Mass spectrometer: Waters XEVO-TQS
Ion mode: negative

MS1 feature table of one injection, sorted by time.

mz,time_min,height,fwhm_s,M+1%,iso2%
170.484,0.22,1.7e6,21,-,-
252.877,0.31,1.7e6,18,-,-
180.855,0.31,1.3e6,24,-,-
135.783,0.35,1.5e6,11,-,-
269.074,0.40,1.7e6,13,-,-
452.222,0.40,1.1e6,21,-,-
244.107,0.44,1.5e6,16,-,-
137.192,0.44,1.5e6,16,-,-
241.098,0.44,1.4e6,21,-,-
136.232,0.44,1.0e6,16,-,-
116.448,0.53,1.7e6,74,-,-
169.139,0.53,1.7e6,26,-,-
243.851,0.53,1.5e6,21,-,-
241.034,0.57,1.4e6,21,-,-
240.714,0.57,1.4e6,37,-,-
293.145,0.62,1.3e6,24,-,-
310.813,0.66,1.3e6,18,-,-
227.398,0.70,1.5e6,29,-,-
127.909,0.70,1.3e6,24,-,-
298.970,0.75,1.5e6,21,-,-
135.719,0.75,1.4e6,34,-,-
126.116,0.79,1.6e6,26,-,-
266.577,0.79,1.3e6,29,-,-
128.037,0.84,1.5e6,13,-,-
297.050,0.84,1.4e6,32,-,-
170.484,0.84,1.2e6,32,-,-
135.847,0.88,1.6e6,37,-,-
632.348,0.88,1.3e6,32,-,-
156.975,0.97,1.5e6,55,-,-
293.081,0.97,1.4e6,18,-,-
159.280,0.97,1.2e6,21,-,-
160.944,1.05,1.3e6,42,-,-
232.839,1.05,1.3e6,21,-,-
119.137,1.10,1.6e6,21,-,-
138.024,1.10,1.4e6,18,-,-
240.970,1.10,1.2e6,24,-,-
121.186,1.14,1.3e6,16,-,-
181.175,1.14,1.1e6,16,-,-
241.290,1.14,8.9e5,16,-,-
120.802,1.19,1.7e6,37,-,-
240.842,1.19,1.6e6,24,-,-
201.214,1.19,1.5e6,37,-,-
119.009,1.19,1.4e6,13,-,-
268.818,1.23,1.5e6,45,-,-
137.256,1.27,1.4e6,26,-,-
292.825,1.36,1.5e6,18,-,-
690.595,1.36,1.4e6,24,-,-
241.226,1.36,1.3e6,24,-,-
232.647,1.36,1.1e6,26,-,-
120.546,1.36,9.0e5,18,-,-
156.591,1.36,8.4e5,26,-,-
156.783,1.41,1.7e6,37,-,-
248.972,1.41,1.3e6,18,-,-
299.034,1.41,1.0e6,18,-,-
138.216,1.41,1.0e6,21,-,-
151.597,1.45,1.5e6,124,-,-
125.732,1.45,1.2e6,32,-,-
477.635,1.45,1.2e6,42,-,-
479.491,1.45,1.0e6,26,-,-
283.862,1.49,1.6e6,92,-,-
88.598,1.49,1.6e6,50,-,-
232.967,1.49,1.4e6,24,-,-
62.347,1.54,1.7e6,24,-,-
479.619,1.54,1.5e6,16,-,-
138.152,1.54,1.3e6,26,-,-
160.816,1.54,1.3e6,58,-,-
116.576,1.58,1.5e6,103,-,-
88.918,1.63,1.7e6,121,-,-
283.926,1.63,1.5e6,66,-,-
88.982,1.63,1.4e6,69,-,-
128.165,1.63,1.4e6,24,-,-
248.844,1.63,1.1e6,21,-,-
151.661,1.67,1.6e6,87,-,-
165.298,1.67,1.5e6,24,-,-
146.539,1.71,1.7e6,50,-,-
268.754,1.71,1.6e6,79,-,-
248.972,1.71,1.2e6,34,-,-
241.162,1.76,1.5e6,55,-,-
232.839,1.80,1.5e6,42,-,-
325.089,1.80,1.4e6,26,-,-
135.783,1.80,1.3e6,100,-,-
284.502,1.80,1.2e6,55,-,-
264.593,1.80,1.2e6,16,-,-
94.936,1.80,1.1e6,29,-,-
60.171,1.80,9.0e5,11,-,-
146.475,1.85,1.5e6,26,-,-
119.137,1.85,1.5e6,16,-,-
121.122,1.85,1.3e6,26,-,-
311.262,1.85,1.2e6,26,-,-
126.052,1.85,1.1e6,47,-,-
248.588,1.85,1.0e6,21,-,-
88.598,1.89,1.3e6,16,-,-
137.960,1.89,1.3e6,24,-,-
120.674,1.89,1.2e6,37,-,-
119.073,1.89,1.2e6,21,-,-
158.511,1.93,1.6e6,55,-,-
119.009,1.93,1.6e6,16,-,-
89.238,1.93,1.4e6,182,-,-
136.552,1.93,1.4e6,40,-,-
269.138,1.93,1.4e6,55,-,-
201.022,1.93,1.3e6,50,-,-
125.924,1.93,1.2e6,58,-,-
241.098,1.98,1.6e6,37,-,-
118.881,1.98,1.4e6,18,-,-
421.752,1.98,1.2e6,16,-,-
180.919,1.98,9.0e5,18,-,-
284.374,2.02,1.7e6,40,-,-
264.785,2.02,1.6e6,29,-,-
293.017,2.02,1.4e6,37,-,-
267.218,2.02,1.4e6,76,-,-
93.272,2.06,1.7e6,84,-,-
180.855,2.06,1.5e6,40,-,-
152.301,2.06,1.4e6,32,-,-
156.719,2.06,1.4e6,18,-,-
282.582,2.06,1.3e6,21,-,-
156.655,2.06,1.2e6,11,-,-
171.188,2.06,1.0e6,29,-,-
93.336,2.11,1.6e6,21,-,-
172.404,2.11,1.5e6,50,-,-
284.438,2.11,1.3e6,18,-,-
94.744,2.11,1.2e6,26,-,-
240.906,2.15,1.4e6,29,-,-
169.139,2.15,1.0e6,18,-,-
298.970,2.15,9.0e5,16,-,-
60.107,2.15,8.5e5,26,-,-
169.075,2.20,1.6e6,95,-,-
240.842,2.20,1.5e6,24,-,-
168.627,2.20,1.4e6,37,-,-
157.167,2.20,1.3e6,21,-,-
266.577,2.20,1.3e6,24,-,-
125.988,2.20,1.1e6,42,-,-
170.932,2.28,1.5e6,79,-,-
241.034,2.28,1.4e6,29,-,-
690.915,2.28,1.1e6,26,-,-
159.024,2.28,1.0e6,13,-,-
157.103,2.28,9.1e5,26,-,-
283.990,2.33,9.5e5,29,-,-
117.217,2.33,9.1e5,18,-,-
152.173,2.37,1.7e6,74,-,-
196.924,2.37,1.6e6,34,-,-
274.772,2.37,1.4e6,26,-,-
249.100,2.42,1.6e6,34,-,-
451.710,2.42,1.4e6,37,-,-
200.958,2.42,1.2e6,58,-,-
180.663,2.42,1.2e6,24,-,-
478.979,2.46,1.7e6,42,-,-
89.174,2.46,1.4e6,34,-,-
135.719,2.46,1.4e6,26,-,-
253.005,2.46,9.7e5,21,-,-
88.598,2.50,1.7e6,50,-,-
123.555,2.50,1.7e6,71,-,-
479.299,2.50,1.5e6,26,-,-
232.839,2.50,1.2e6,16,-,-
118.945,2.50,1.0e6,37,-,-
120.802,2.55,1.5e6,16,-,-
168.947,2.55,1.3e6,40,-,-
156.655,2.59,1.6e6,32,-,-
284.118,2.59,1.6e6,21,-,-
268.882,2.59,1.3e6,45,-,-
293.209,2.64,1.6e6,26,-,-
479.427,2.64,1.6e6,16,-,-
232.711,2.64,1.4e6,32,-,-
499.207,2.64,1.3e6,40,-,-
119.073,2.64,1.3e6,40,-,-
233.031,2.64,1.3e6,37,-,-
201.086,2.64,1.2e6,18,-,-
159.088,2.64,1.1e6,34,-,-
173.236,2.68,1.5e6,40,-,-
159.152,2.68,1.4e6,26,-,-
170.548,2.68,1.4e6,50,-,-
95.064,2.68,1.3e6,34,-,-
267.346,2.68,1.3e6,18,-,-
169.971,2.68,8.9e5,26,-,-
158.703,2.72,1.6e6,13,-,-
136.616,2.72,1.1e6,26,-,-
125.732,2.77,1.5e6,24,-,-
170.996,2.77,1.5e6,37,-,-
227.270,2.77,1.1e6,42,-,-
125.668,2.77,8.4e5,24,-,-
157.103,2.81,1.7e6,29,-,-
268.946,2.81,1.6e6,16,-,-
125.988,2.81,1.6e6,34,-,-
478.787,2.81,1.3e6,26,-,-
136.104,2.81,1.3e6,21,-,-
241.866,2.81,8.7e5,16,-,-
168.627,2.86,1.6e6,37,-,-
284.566,2.86,1.5e6,18,-,-
135.975,2.86,1.4e6,29,-,-
120.866,2.86,1.3e6,21,-,-
171.380,2.86,1.3e6,71,-,-
92.567,2.86,1.3e6,21,-,-
168.691,2.86,1.2e6,16,-,-
168.563,2.86,1.2e6,34,-,-
118.881,2.90,1.5e6,42,-,-
284.310,2.90,1.4e6,26,-,-
248.908,2.90,1.4e6,40,-,-
173.172,2.90,1.3e6,37,-,-
152.301,2.99,1.4e6,40,-,-
284.374,2.99,8.1e5,16,-,-
248.780,2.99,7.3e5,13,-,-
